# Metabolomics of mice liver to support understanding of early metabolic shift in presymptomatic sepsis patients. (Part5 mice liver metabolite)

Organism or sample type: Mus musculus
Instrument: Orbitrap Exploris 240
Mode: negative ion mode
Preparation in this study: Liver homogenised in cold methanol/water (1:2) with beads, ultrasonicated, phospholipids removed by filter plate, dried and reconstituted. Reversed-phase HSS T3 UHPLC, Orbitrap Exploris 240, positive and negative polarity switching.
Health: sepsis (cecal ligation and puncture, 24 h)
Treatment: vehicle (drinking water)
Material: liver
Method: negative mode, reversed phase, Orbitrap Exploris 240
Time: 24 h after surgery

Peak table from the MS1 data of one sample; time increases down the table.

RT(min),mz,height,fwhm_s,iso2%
7.28,301.932,5.9e4,3,-
7.28,321.991,4.6e4,3,-
7.29,241.039,1.8e5,3,-
7.29,125.097,1.3e5,3,-
7.29,332.020,1.0e5,3,-
7.29,209.079,9.1e4,3,-
7.29,329.927,6.4e4,3,-
7.29,328.026,5.1e4,3,-
7.29,276.993,4.9e4,3,-
7.29,270.020,4.9e4,3,-
7.29,225.025,4.6e4,3,-
7.30,510.330,1.0e5,3,-
7.30,243.124,4.8e4,7,-
7.31,155.071,5.0e4,3,-
7.32,348.051,1.3e5,3,-
7.32,255.070,6.1e4,3,-
7.32,338.023,5.6e4,3,-
7.33,271.166,5.8e4,3,-
7.33,362.031,3.7e4,3,-
7.33,275.150,3.6e4,3,-
7.34,145.087,7.6e4,3,-
7.34,760.379,5.2e4,3,-
7.36,303.145,7.3e4,3,-
7.36,824.931,3.5e4,3,-
7.39,255.062,1.0e5,2,-
7.39,199.098,9.9e4,3,-
7.39,371.255,9.4e4,3,-
7.39,357.197,9.0e4,3,-
7.39,465.181,5.0e4,3,-
7.39,231.160,3.3e4,5,-
7.39,389.182,3.3e4,6,-
7.40,241.039,1.4e5,3,-
7.40,385.961,9.0e4,3,-
7.40,224.027,8.2e4,3,-
7.40,225.025,3.9e4,3,-
7.41,185.082,1.2e5,3,-
7.41,434.233,3.4e4,3,-
7.42,531.286,1.3e5,3,-
7.42,599.274,1.3e5,2,-
7.42,485.281,1.0e5,3,-
7.42,521.258,9.9e4,2,-
7.42,548.276,6.5e4,2,-
7.42,273.134,3.8e4,3,-
7.43,210.077,7.5e4,3,-
7.45,251.129,5.8e4,3,-
7.46,299.027,2.2e5,3,-
7.46,300.026,4.9e4,3,-
7.46,257.140,4.4e4,3,-
7.46,239.990,4.4e4,3,-
7.46,313.112,3.5e4,4,-
7.47,416.277,9.0e4,2,-
7.47,403.198,4.2e4,5,-
7.48,271.166,3.8e4,3,-
7.50,159.103,5.5e4,3,-
7.51,168.103,6.3e4,3,-
7.51,102.934,5.6e4,17,-
7.51,512.269,4.1e4,3,-
7.54,269.085,5.7e4,3,-
7.55,185.118,9.2e4,4,-
7.55,294.065,7.4e4,3,-
7.56,188.951,5.7e4,3,-
7.56,190.949,5.1e4,3,-
7.58,417.213,9.1e4,3,-
7.59,134.987,1.4e5,3,-
7.59,345.155,1.1e5,3,-
7.59,152.035,7.9e4,3,-
7.59,287.150,7.7e4,3,-
7.60,209.085,4.4e4,5,-
7.61,159.103,4.2e4,5,-
7.65,221.082,9.9e4,3,-
7.65,239.129,3.4e4,10,-
7.66,325.166,4.1e4,3,-
7.66,241.145,3.4e4,10,-
7.67,403.953,6.6e4,11,-
7.68,431.229,2.1e5,3,-
7.68,413.191,7.4e4,3,-
7.68,193.100,3.5e4,3,-
7.68,330.899,3.5e4,32,-
7.69,329.085,1.3e5,3,-
7.69,269.140,4.1e4,6,-
7.70,442.167,4.3e4,20,-
7.70,415.234,4.0e4,3,-
7.71,293.177,3.4e4,21,-
7.72,199.134,2.0e5,3,-
7.72,387.099,1.9e5,3,-
7.72,249.113,9.2e4,4,-
7.72,173.118,7.3e4,4,-
7.72,377.070,5.2e4,3,-
7.72,433.104,4.8e4,3,-
7.73,281.027,1.8e5,3,-
7.73,298.047,1.3e5,3,-
7.73,227.129,8.5e4,3,-
7.73,299.044,8.0e4,3,-
7.73,429.051,6.9e4,3,-
7.73,315.058,6.8e4,3,-
7.73,223.028,4.9e4,3,-
7.75,440.041,3.5e4,3,-
7.75,295.155,3.3e4,3,-
7.75,166.051,3.2e4,5,-
7.76,426.968,1.1e5,2,-
7.76,416.207,1.1e5,3,-
7.76,327.164,4.8e4,5,-
7.77,147.947,4.8e4,13,-
7.77,385.163,4.3e4,18,-
7.77,329.233,3.9e4,5,-
7.78,253.145,9.1e4,3,-
7.79,459.980,1.3e5,3,-
7.79,462.878,1.1e5,71,-
7.79,756.740,3.6e4,28,-
7.79,294.870,3.4e4,16,-
7.80,686.752,8.9e4,70,-
7.80,146.966,7.5e4,59,-
7.80,384.935,6.3e4,38,-
7.80,452.923,5.8e4,74,-
7.80,598.854,5.3e4,64,-
7.80,211.134,3.3e4,5,-
7.81,102.934,6.8e4,19,-
7.81,754.740,5.2e4,24,-
7.81,147.942,3.5e4,18,-
7.81,403.850,3.2e4,7,-
7.81,339.163,3.2e4,3,-
7.82,427.989,8.1e4,3,-
7.82,260.917,4.2e4,74,-
7.82,744.784,3.8e4,43,-
7.82,616.769,3.6e4,18,-
7.83,451.969,1.4e5,3,-
7.83,363.924,1.0e5,3,-
7.83,355.029,9.4e4,3,-
7.83,223.901,7.9e4,18,-
7.83,239.060,5.5e4,3,-
7.83,582.881,3.5e4,25,-
7.83,678.797,3.2e4,28,-
7.84,133.907,9.5e4,13,-
7.84,478.777,5.0e4,80,-
7.84,83.931,4.6e4,24,-
7.84,624.755,4.6e4,34,-
7.86,229.145,9.7e4,3,-
7.86,530.792,4.8e4,22,-
7.86,386.860,3.5e4,48,-
7.87,315.229,5.2e4,3,-
7.88,669.749,3.8e4,33,-
7.89,474.192,3.4e4,14,-
7.89,488.777,3.2e4,10,-
7.90,315.181,1.1e5,3,-
7.90,102.933,6.1e4,3,-
7.90,312.172,3.4e4,36,-
7.91,420.251,1.4e5,3,-
7.91,393.894,6.4e4,31,-
7.91,624.707,4.3e4,60,-
7.91,402.867,4.3e4,64,-
7.91,341.179,4.0e4,5,-
7.91,464.880,3.9e4,25,-
7.91,158.939,3.4e4,19,-
7.91,458.862,3.4e4,31,-
7.92,171.947,3.8e4,18,-
7.92,105.017,3.5e4,15,-
7.92,666.841,3.3e4,28,-
7.93,121.905,7.2e4,21,-
7.93,397.139,5.9e4,9,-
7.93,241.914,5.9e4,7,-
7.93,200.859,5.7e4,6,-
7.93,162.934,3.3e4,9,-
7.93,131.944,3.3e4,38,-
7.93,289.895,3.2e4,11,-
7.94,324.881,4.6e4,20,-
7.97,418.041,1.0e5,3,-
7.97,223.134,8.8e4,3,-
7.97,407.169,8.2e4,3,-
7.97,530.867,6.5e4,64,-
7.97,102.933,6.2e4,4,-
7.98,438.098,1.7e5,3,-
7.98,239.067,1.1e5,3,-
7.98,129.976,1.0e5,106,-
7.98,180.067,8.0e4,3,-
7.98,211.134,5.7e4,3,-
7.98,309.173,4.0e4,9,-
7.98,541.824,3.7e4,28,-
7.98,690.750,3.6e4,25,-
7.99,435.206,1.0e5,4,-
7.99,622.761,5.1e4,59,-
7.99,309.857,3.7e4,18,-
8.00,219.951,8.0e4,34,-
8.00,619.767,5.3e4,64,-
8.00,214.926,3.5e4,31,-
8.02,163.897,1.0e5,18,-
8.02,195.139,7.6e4,3,-
8.02,127.942,4.4e4,29,-
8.02,200.859,4.3e4,6,-
8.02,202.929,3.2e4,28,-
8.03,620.764,1.0e5,81,-
8.03,473.996,1.0e5,7,-
8.03,102.934,7.3e4,7,-
8.03,463.967,6.3e4,3,-
8.03,89.941,4.2e4,9,-
8.03,437.222,3.9e4,3,-
8.03,498.785,3.9e4,15,-
8.03,214.880,3.8e4,15,-
8.03,398.887,3.8e4,63,-
8.03,515.823,3.7e4,5,-
8.03,126.905,3.3e4,24,-
